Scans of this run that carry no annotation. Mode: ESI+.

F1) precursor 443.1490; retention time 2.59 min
# above 50% of base peak
443.1514
# 15-50%
385.1453
# 4-15%
86.0952 162.0748 176.1066 210.0643 231.1190 251.0992 253.1210 278.0890 298.1852 309.1202 397.0779 413.9856

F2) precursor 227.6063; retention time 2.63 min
# above 50% of base peak
183.0786 205.0901
# 15-50%
148.0595 161.0636 174.0761 181.0386 189.0419 207.0552
# 4-15%
131.0535 150.0648 163.0367 166.0812 199.0907 207.0067

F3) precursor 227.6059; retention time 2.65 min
# above 50% of base peak
183.0774 205.0903
# 15-50%
143.0052 145.0168 148.0562 161.0657 163.0256 186.9595 189.0410 207.0541 225.0530
# 4-15%
163.9378 164.0181 218.0840

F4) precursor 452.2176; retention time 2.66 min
# above 50% of base peak
452.2184
# 15-50%
393.2090
# 4-15%
394.2137
# below 4%
394.1640

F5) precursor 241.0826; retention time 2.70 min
# above 50% of base peak
241.0841
# 15-50%
159.0508 168.0565 190.0650
# 4-15%
133.0176 139.0513 146.0417 161.0652 174.0723 192.9844 195.0541 210.0806 212.0815 218.0772

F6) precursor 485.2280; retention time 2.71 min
# above 50% of base peak
423.2282 482.2635
# 15-50%
182.1148 424.2293 467.2210 483.2635 485.2285
# 4-15%
180.1020 181.1083 186.1139 439.2245 467.1595 468.2240 482.1618

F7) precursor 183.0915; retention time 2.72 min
# above 50% of base peak
183.0916
# 4-15%
97.9717 118.9433 137.0212 141.9577 154.1218 159.9706 181.0767
# below 4%
113.9656 115.0555 126.0914 130.9962 142.0564 155.9608

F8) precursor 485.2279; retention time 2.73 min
# above 50% of base peak
482.2657
# 15-50%
483.2661
# 4-15%
423.2277 424.2282 467.2193
# below 4%
180.1026 481.2628 485.2339

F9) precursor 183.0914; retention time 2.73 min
# above 50% of base peak
183.0911
# 4-15%
97.9663 115.0577 151.0361 159.9715
# below 4%
81.0682 110.1068 113.9668 121.0636 141.9577 159.0504 167.0584 174.0506

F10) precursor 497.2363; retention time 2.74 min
# above 50% of base peak
495.2401 497.2371
# 4-15%
437.2331 438.2383
# below 4%
430.4020

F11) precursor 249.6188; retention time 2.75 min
# above 50% of base peak
227.1046
# 15-50%
161.0632 163.0259 205.0915 207.0565
# 4-15%
119.0078 162.9933 174.0701 189.0408 191.0818 200.1128 216.8652 218.0965 228.1033

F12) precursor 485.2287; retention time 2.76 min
# above 50% of base peak
482.2644
# 15-50%
423.2264 483.2667
# 4-15%
180.1018 424.2255 467.2167 485.2274
# below 4%
295.1538 363.2017

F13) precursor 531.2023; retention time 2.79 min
# above 50% of base peak
531.2023
# 15-50%
473.1985
# 4-15%
474.1991 528.2031
# below 4%
135.0199 157.1197 199.1814 213.1218 290.0456 371.1686 455.1850 487.2399 511.2063 529.1786

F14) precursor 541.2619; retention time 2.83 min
# above 50% of base peak
541.2632
# 15-50%
539.2665
# 4-15%
481.2612
# below 4%
169.0118 256.0495 257.0927 328.0895 342.9803 370.1575 387.0367 429.0935 451.2125 458.6524 481.2090

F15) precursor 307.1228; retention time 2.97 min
# above 50% of base peak
307.1216
# 15-50%
146.0414 181.0618 225.0876
# 4-15%
103.0373 133.0854 159.0480 168.0533 177.1158 190.0684 212.0738 256.1077 284.1146 305.1636

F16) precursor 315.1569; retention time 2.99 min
# above 50% of base peak
315.1553
# 15-50%
163.0252 207.0526 233.0710 271.1301 293.1434
# 4-15%
89.0584 145.0223 161.0670 183.0819 189.0458 240.1103 251.0839 277.0991

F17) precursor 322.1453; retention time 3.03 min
# above 50% of base peak
164.0717
# 15-50%
136.0766 182.0817 320.1645
# 4-15%
132.0983 136.1119 148.0560 174.0807 225.0741 227.1036 233.0765 234.1861 253.0703 280.2409

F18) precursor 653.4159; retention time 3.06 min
# above 50% of base peak
89.0602 133.0858 635.3859 653.4175
# 15-50%
177.1115 636.3865
# 4-15%
87.0461 90.0637 134.0887 164.0708 175.0972 182.0830 221.1363 637.3847

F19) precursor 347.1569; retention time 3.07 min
# above 50% of base peak
89.0602 103.0388 192.0325 199.1800 204.0640 213.1581 215.0721 326.0789 344.6683 345.1536
# 15-50%
138.0641 172.1089 202.9690 249.0421

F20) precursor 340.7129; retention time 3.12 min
# above 50% of base peak
89.0605 133.0854
# 15-50%
80.0552 102.0679 124.0818 155.0992 177.1119
# 4-15%
87.0431 111.0742 134.0909 146.0938 168.1068 199.1264 221.1366

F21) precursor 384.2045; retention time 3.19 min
# above 50% of base peak
384.2044
# 4-15%
89.0585 188.1124 381.6991 382.1995
# below 4%
133.0855 144.0773 166.0935 177.1094 207.0538 210.1130 254.1430 373.2065 382.6915

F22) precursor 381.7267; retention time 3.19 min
# above 50% of base peak
89.0599
# 15-50%
133.0854 144.0782 166.0909 177.1099 188.1022 232.1279 373.2130
# 4-15%
155.0974 163.0323 207.0551 210.1147 254.1432 374.2173

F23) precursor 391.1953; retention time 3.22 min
# above 50% of base peak
391.1986
# 15-50%
89.0608 133.0859 177.1107 184.0775
# 4-15%
104.0427 134.0919 160.0454 164.1099 199.1243 265.1659 270.1214 376.1284 388.6832

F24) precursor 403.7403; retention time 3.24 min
# above 50% of base peak
89.0590 133.0846 177.1128 188.1028 210.1196 395.2326
# 15-50%
144.0748 150.0541 151.0725 155.0998 194.0260 232.1312 381.2023 395.7328

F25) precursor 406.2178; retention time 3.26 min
# above 50% of base peak
406.2188
# 4-15%
89.0610 133.0856 144.0770 166.0907 174.0923 188.1026 189.0405 248.9006 271.1697 276.1619 279.0522 343.1557 404.1377

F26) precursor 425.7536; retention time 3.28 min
# above 50% of base peak
89.0590 133.0847 166.0911 188.1031 417.2389
# 15-50%
144.0780 210.1159 232.1306 276.1546 417.7427
# 4-15%
177.1097 221.1351 254.1485 406.2459

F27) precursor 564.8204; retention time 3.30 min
# above 50% of base peak
133.0854 556.3126 556.8146
# 15-50%
89.0591 261.1296 287.1530 305.1511 331.1733 349.1864 517.2914 527.3248 557.3271 563.2662 563.3065

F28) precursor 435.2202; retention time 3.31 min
# above 50% of base peak
435.2222
# 15-50%
89.0612 133.0855 144.0740 199.1223 221.1388 243.1472
# 4-15%
134.0894 145.1003 166.0970 177.1048 222.0153 331.2053 433.2015

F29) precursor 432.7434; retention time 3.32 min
# above 50% of base peak
89.0604 133.0856 235.1219
# 15-50%
103.0410 156.0956 171.0163 173.0845 195.0943 263.1222 288.0848 406.1431 410.1862 430.1879 430.2226

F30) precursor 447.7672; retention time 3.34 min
# above 50% of base peak
89.0606 133.0863 210.1169
# 15-50%
166.0924 177.1105 188.1029 221.1385 439.2587 439.7527
# 4-15%
134.0939 311.0491 395.2317 403.2150 425.2247

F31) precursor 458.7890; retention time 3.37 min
# above 50% of base peak
89.0610 133.0867
# 15-50%
155.0980 166.0884 177.1097 188.0980 199.1249 221.1382 457.2332
# 4-15%
80.0552 90.0649 144.0786 175.0951 450.2787

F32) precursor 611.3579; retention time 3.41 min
# above 50% of base peak
89.0606 133.0857 177.1113
# 15-50%
195.1238 294.1691 327.2012 538.2891 602.9656 608.8197 609.3165
# 4-15%
127.9697 155.0706 395.2270 592.2111

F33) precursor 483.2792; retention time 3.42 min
# above 50% of base peak
89.0596 133.0858 177.1121
# 15-50%
144.0766 166.0914 188.1048 210.1196 221.1384 481.2585
# 4-15%
155.0976 178.1152 199.1256 232.1275 483.2780

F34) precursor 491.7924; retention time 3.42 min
# above 50% of base peak
89.0598 133.0838 166.0876 177.1107 188.1056 483.2774
# 15-50%
144.0750 193.0473 232.1268 254.1452 283.1773 298.1694 483.7881 491.7980

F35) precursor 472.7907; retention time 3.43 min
# above 50% of base peak
89.0605 133.0858
# 15-50%
80.0550 102.0666 146.0943 177.1113 221.1355 243.1527
# 4-15%
87.0451 111.0746 124.0818 155.0972 199.1266 265.1663

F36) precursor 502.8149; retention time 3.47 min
# above 50% of base peak
89.0602 133.0855 177.1113
# 15-50%
144.0771 155.0984 166.0895 188.1068 199.1297 221.1385 232.1328 501.2633
# 4-15%
87.0427 210.1207 265.1626

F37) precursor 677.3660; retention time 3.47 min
# above 50% of base peak
677.3663
# 15-50%
133.0856 674.3556 674.8643
# 4-15%
89.0587 177.1145 221.1383 265.1653 283.1724 481.2572 666.3817 666.8655 667.8749 675.3752

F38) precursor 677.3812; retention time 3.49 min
# above 50% of base peak
89.0607 133.0842 674.3580 674.8851
# 15-50%
87.0445 99.0454 221.1434 313.1659 365.1513 481.2617 666.3768 666.8779 667.3690 675.3924

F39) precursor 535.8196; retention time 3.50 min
# above 50% of base peak
89.0601 133.0857 193.0505 527.3082 527.8121
# 15-50%
177.1121 188.1044 210.1163 221.1354 232.1308 254.1435 524.8100 525.3252 528.3173

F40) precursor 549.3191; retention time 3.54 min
# above 50% of base peak
89.0603 133.0857
# 15-50%
144.0765 166.0903 177.1116 188.1032 210.1155 221.1360 549.3205
# 4-15%
199.1277 243.1536 254.1455 546.2960 546.8455

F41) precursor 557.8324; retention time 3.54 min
# above 50% of base peak
89.0601 133.0849 549.3186
# 15-50%
144.0742 166.0913 177.1127 232.1268 265.1605 527.3193 549.8243
# 4-15%
188.1074 221.1393 307.1742 550.3296

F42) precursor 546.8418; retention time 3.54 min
# above 50% of base peak
89.0602 133.0856
# 15-50%
144.0789 166.0909 177.1136 188.1053 210.1139 221.1402 545.2897
# 4-15%
87.0450 117.0922 124.0797 232.1301 283.1763

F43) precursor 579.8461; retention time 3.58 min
# above 50% of base peak
89.0597 133.0840 579.8473
# 15-50%
177.1120 193.0459 210.1155 232.1274 276.1528 563.2607 568.8533 569.3669 571.3372 571.8305 577.3607

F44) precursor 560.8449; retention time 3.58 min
# above 50% of base peak
89.0605 133.0852 177.1121 221.1388
# 15-50%
102.0679 124.0807 193.0477 199.1248
# 4-15%
87.0455 117.0940 146.0909 155.0959 168.1076 243.1539

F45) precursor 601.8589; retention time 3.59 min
# above 50% of base peak
89.0607 133.0863 177.1097 601.8630
# 15-50%
144.0778 166.0902 188.1009 221.1393 265.1663 590.8687 591.3690 593.3409 593.8540 599.3749

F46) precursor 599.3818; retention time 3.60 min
# above 50% of base peak
89.0604 133.0854 177.1124 590.8726 593.3456 599.3866
# 15-50%
134.0866 144.0769 178.1158 188.1051 221.1406 591.3651 591.8876 593.8411

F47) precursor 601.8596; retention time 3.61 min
# above 50% of base peak
89.0609 601.8569
# 15-50%
133.0851 188.1015 590.8688 591.3689 593.3472 593.8488 599.8823
# 4-15%
166.0915 177.1055 232.1313 301.1823 599.3818

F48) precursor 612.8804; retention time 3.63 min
# above 50% of base peak
89.0592 133.0854 468.2519 611.3295
# 15-50%
177.1125 188.1039 210.1148 221.1404 232.1316 243.1499 344.1732 469.2614 593.3375 612.8826

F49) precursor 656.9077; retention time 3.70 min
# above 50% of base peak
89.0603 133.0847
# 15-50%
175.0946 177.1115 221.1406 230.1540 656.9130
# 4-15%
102.0690 188.0972 210.1165 239.1512 276.1559 635.4108 655.3502

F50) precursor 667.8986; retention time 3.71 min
# above 50% of base peak
89.0591 133.0853 667.8962
# 15-50%
87.0423 155.0984 177.1099 188.0977 199.1247 221.1369 243.1515 254.1474 265.1608 659.8977 665.4239

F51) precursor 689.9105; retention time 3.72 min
# above 50% of base peak
133.0869 687.4294 689.9136
# 15-50%
89.0608 144.0776 177.1148 276.1541 669.3277 678.9220 679.9240 681.4030 681.9048 687.9565
# 4-15%
221.1394

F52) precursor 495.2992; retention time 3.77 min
# above 50% of base peak
396.3268 414.3375
# 15-50%
133.0867 397.3296 415.3405 495.2952
# 4-15%
89.0613 144.0796 166.0916 188.1007 199.1274 398.3376 416.3470 474.3481

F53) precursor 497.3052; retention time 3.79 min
# above 50% of base peak
89.0605 133.0854 177.1121
# 15-50%
102.0676 124.0785 155.0979 166.0912 168.1064 188.1041 232.1364 494.2956
# 4-15%
80.0557 144.0772 221.1347

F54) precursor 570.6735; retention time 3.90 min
# above 50% of base peak
89.0599 133.0873
# 15-50%
124.0840 155.0981 166.0897 177.1125 188.1009 191.1070 199.1304 221.1356 232.1319 285.8238 429.1792 525.2983

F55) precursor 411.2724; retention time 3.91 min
# above 50% of base peak
411.2744
# 4-15%
110.0385 112.1457 180.0967 265.0750 266.0847 303.1684 313.2190 351.2520 354.3166 393.0507 400.1455 403.7104 404.1018

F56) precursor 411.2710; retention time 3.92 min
# above 50% of base peak
411.2696
# 4-15%
107.0620 206.0732 217.1192 230.1112 264.9597 267.2083 285.0594 340.1876 352.1023 363.1230 387.0034 395.2856 409.1936

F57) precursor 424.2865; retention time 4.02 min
# above 50% of base peak
424.2826
# 15-50%
422.2817
# 4-15%
137.0278 140.1066 153.0540 164.0722 176.1348 201.0713 242.8817 267.1068 295.1823 369.0795 397.1513 408.2678

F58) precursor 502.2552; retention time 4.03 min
# above 50% of base peak
345.1452
# 15-50%
89.0613 133.0863 346.1407 502.2536
# 4-15%
177.1146 221.1420 222.1517 233.1310 239.1188 407.1964 469.2922 487.3660 500.2152

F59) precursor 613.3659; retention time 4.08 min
# above 50% of base peak
180.1007
# 15-50%
209.1292 565.3029 611.3350
# 4-15%
116.0607 124.0874 133.0882 178.0891 200.1291 221.1189 317.7773 319.1718 499.7502 610.3514

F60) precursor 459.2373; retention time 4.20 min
# above 50% of base peak
459.2416
# 15-50%
95.0521 159.1158 185.0953 187.1142 199.1180 207.1353 221.1313 231.1013 267.1346 321.2068 363.1564 423.2128 441.2278

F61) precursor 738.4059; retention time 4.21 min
# above 50% of base peak
180.1033
# 15-50%
305.1814 309.1460 434.2259 648.1381
# 4-15%
160.9720 166.0232 222.1431 237.0745 279.1248 343.1458 579.2945 611.3019 640.9638

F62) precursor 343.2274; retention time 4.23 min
# above 50% of base peak
121.0645 307.2042 325.2150 343.2294
# 15-50%
122.0683 123.1156 135.0784 147.0820 161.0930 173.0956 199.1102 211.1119 227.1420 326.2178

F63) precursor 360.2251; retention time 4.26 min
# above 50% of base peak
121.0646 147.0808 173.0952 267.1729 341.2056
# 15-50%
121.0995 133.1009 135.0831 145.1028 159.1196 207.1383 295.2067 305.1876 323.1994

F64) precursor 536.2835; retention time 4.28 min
# above 50% of base peak
519.2612
# 15-50%
381.1955 399.2099 441.2161 481.2316 520.2617 534.3184
# 4-15%
145.1025 249.1530 261.1858 337.2036 363.1904 377.2152 500.2890

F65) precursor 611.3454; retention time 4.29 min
# above 50% of base peak
168.1022 293.1870 611.3474
# 15-50%
147.1183 150.0910 275.1786 294.1890
# 4-15%
110.0709 131.0684 143.0841 327.1378 433.1952 483.2375 581.2916

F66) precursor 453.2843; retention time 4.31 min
# above 50% of base peak
136.0439 140.0744 156.0743 161.1254 171.1215 185.0403 196.0797 273.6953 329.2726 355.1964 358.0790 410.3077 431.3154
# 15-50%
222.1250

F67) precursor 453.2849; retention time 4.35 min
# above 50% of base peak
453.2811
# 15-50%
432.8239
# 4-15%
155.0877 297.2208 343.1677 351.2478 352.2531 375.2525 386.6919 387.3150 393.1540 393.2557 431.0943 451.1126

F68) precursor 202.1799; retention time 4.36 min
# above 50% of base peak
202.1779
# 15-50%
174.1823 184.1697
# 4-15%
185.1700
# below 4%
90.0565 109.1029 146.9403 167.0623 175.1896 182.9625 189.1257 200.2336

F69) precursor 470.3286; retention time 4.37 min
# above 50% of base peak
454.3389 470.3299
# 15-50%
455.3327
# 4-15%
152.0352 164.0870 180.0989 207.1169 297.2217 396.2475 415.1553 452.3021 467.3165 468.3155 468.3516

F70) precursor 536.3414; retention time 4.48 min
# above 50% of base peak
536.3353
# 15-50%
226.1228 272.1286 533.3375
# 4-15%
183.0715 214.1191 238.1521 291.7846 453.2860 490.3379 491.3799 516.3654 518.3118 534.3391

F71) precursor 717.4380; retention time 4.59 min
# above 50% of base peak
359.2213
# 15-50%
207.1369 267.1721 268.1860 341.2103 360.2244
# 4-15%
121.0642 147.0791 147.1133 161.1289 237.1314 323.2003 333.2077 342.2172

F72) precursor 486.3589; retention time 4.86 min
# above 50% of base peak
486.3561
# 15-50%
484.3448
# 4-15%
121.1030 165.0896 176.1440 187.1449 210.1495 222.1492 406.3269 465.2324 467.3180 467.3648 469.3374 471.3449

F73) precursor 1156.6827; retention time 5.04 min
# above 50% of base peak
1156.6842
# 15-50%
212.1627 338.2099 443.2458 470.2609 538.3189 601.3519 669.4272 945.5264
# 4-15%
232.0929 356.2221 425.2395 602.3574 801.4652

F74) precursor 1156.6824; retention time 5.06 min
# above 50% of base peak
1156.6793
# 15-50%
212.1656 258.1012 338.2069 425.2431 426.2470 470.2618 488.2752 801.4807 858.4876 945.5217
# 4-15%
312.1738 407.2220 538.3115

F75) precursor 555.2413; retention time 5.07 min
# above 50% of base peak
173.1336 555.2443
# 15-50%
120.0375 511.3046 553.2582
# 4-15%
81.0708 158.0724 159.1178 174.1368 242.2844 311.1349 435.2029 478.2778 495.2105

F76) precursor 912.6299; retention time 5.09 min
# above 50% of base peak
912.6266
# 15-50%
129.1020 242.1857
# 4-15%
99.0790 157.1331 227.1738 343.1281 445.2826 539.4053 542.3019 577.7983 671.4167 681.3261 909.5551

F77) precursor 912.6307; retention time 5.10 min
# above 50% of base peak
912.6292
# 4-15%
132.1020 185.1286 198.1737 200.1827 233.1605 245.1959 261.1598 347.1087 355.2735 443.1565 520.3804 541.3056 660.4836

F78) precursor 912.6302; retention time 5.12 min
# above 50% of base peak
912.6277
# 15-50%
261.1564 411.2972
# 4-15%
129.0989 185.1270 233.1631 240.1102 335.0808 445.2906 465.2784 539.3954 558.3864 587.3171 708.3267

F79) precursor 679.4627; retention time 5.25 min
# above 50% of base peak
679.4644
# 15-50%
335.1606
# 4-15%
121.0646 149.1284 186.0481 187.0763 249.1381 293.2117 343.1511 357.1609 364.2052 407.1367 668.8473 677.4802

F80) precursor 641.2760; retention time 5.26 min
# above 50% of base peak
641.2811
# 15-50%
199.1516 581.2509 639.3043
# 4-15%
89.0623 105.0741 143.0872 339.7244 361.2701 519.2568 522.2444 550.2801 579.2991 639.4096

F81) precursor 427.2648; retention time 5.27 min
# above 50% of base peak
285.2428
# 15-50%
286.2454 408.2488 427.2707
# 4-15%
95.0867 142.0263 211.2062 216.0654 229.1572 247.1667 254.2480 255.2486 409.2487 425.3453

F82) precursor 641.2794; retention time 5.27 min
# above 50% of base peak
641.2825
# 15-50%
199.1469 259.1740 581.2606 639.2991
# 4-15%
143.0783 253.9691 257.1849 313.1828 313.2733 461.2282 519.2701 521.2381 579.2703

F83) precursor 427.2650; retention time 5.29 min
# above 50% of base peak
285.2417
# 15-50%
254.2519 408.2597 424.3151 425.2559 425.3220 427.2711
# 4-15%
109.1035 152.1548 175.1488 244.1660 255.2544 286.2419 409.2817

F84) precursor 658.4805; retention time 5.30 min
# above 50% of base peak
117.0924 175.1324
# 15-50%
118.0950 176.1358 231.1568 233.1710 291.2192 349.2568
# 4-15%
136.9318 242.9476 331.1983 350.2608 656.2695 658.4736

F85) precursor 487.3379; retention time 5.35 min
# above 50% of base peak
487.3326
# 15-50%
175.1469 233.1548
# 4-15%
133.0983 161.1301 176.1506 187.1475 205.1592 235.1683 419.1696 421.1397 429.2105 444.1519 485.3223

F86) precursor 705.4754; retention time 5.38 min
# above 50% of base peak
357.2776
# 15-50%
355.2626 358.2838
# 4-15%
163.1463 173.1354 175.1514 221.1557 257.1898 276.2043 337.2498 339.2536 359.2863 373.2678 375.2874

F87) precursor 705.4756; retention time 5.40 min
# above 50% of base peak
355.2621
# 15-50%
337.2524 356.2659 357.2808 373.2698 374.2757
# 4-15%
215.1803 225.1652 261.1754 281.2002 285.2196 338.2568 358.2809 703.3284

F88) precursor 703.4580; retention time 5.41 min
# above 50% of base peak
355.2642 373.2730
# 15-50%
337.2511 356.2713
# 4-15%
173.1339 225.1672 229.1550 261.1870 285.1832 338.2536 357.2715 371.1656 374.2779 375.2813

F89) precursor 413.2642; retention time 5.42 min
# above 50% of base peak
175.1474 413.2686
# 15-50%
145.1000 148.1206 159.1149 233.1901 255.2022 355.2625 373.2743
# 4-15%
119.0837 147.1083 161.1341 185.1520 215.1783

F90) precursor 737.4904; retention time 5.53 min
# above 50% of base peak
369.2398
# 15-50%
121.0649 269.1911 370.2481
# 4-15%
135.1189 157.0876 167.9904 189.1620 222.1619 323.2331 331.1728 351.2265 352.2404 391.2196

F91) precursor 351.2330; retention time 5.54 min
# above 50% of base peak
351.2322
# 15-50%
85.0671 95.0879 121.0674 293.1625 334.2238
# 4-15%
93.0657 107.0467 162.1042 177.1609 185.0203 185.1366 235.0992 288.2554

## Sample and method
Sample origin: Homo sapiens
Mass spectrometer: maXis
Preparation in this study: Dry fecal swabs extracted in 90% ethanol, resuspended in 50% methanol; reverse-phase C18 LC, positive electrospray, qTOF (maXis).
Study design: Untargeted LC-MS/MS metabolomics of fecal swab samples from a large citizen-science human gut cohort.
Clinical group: unhealthy (not otherwise specified)
Material: feces
Extract: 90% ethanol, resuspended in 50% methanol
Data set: AmericanGut3K dataset
Tags: Fecal
MassIVE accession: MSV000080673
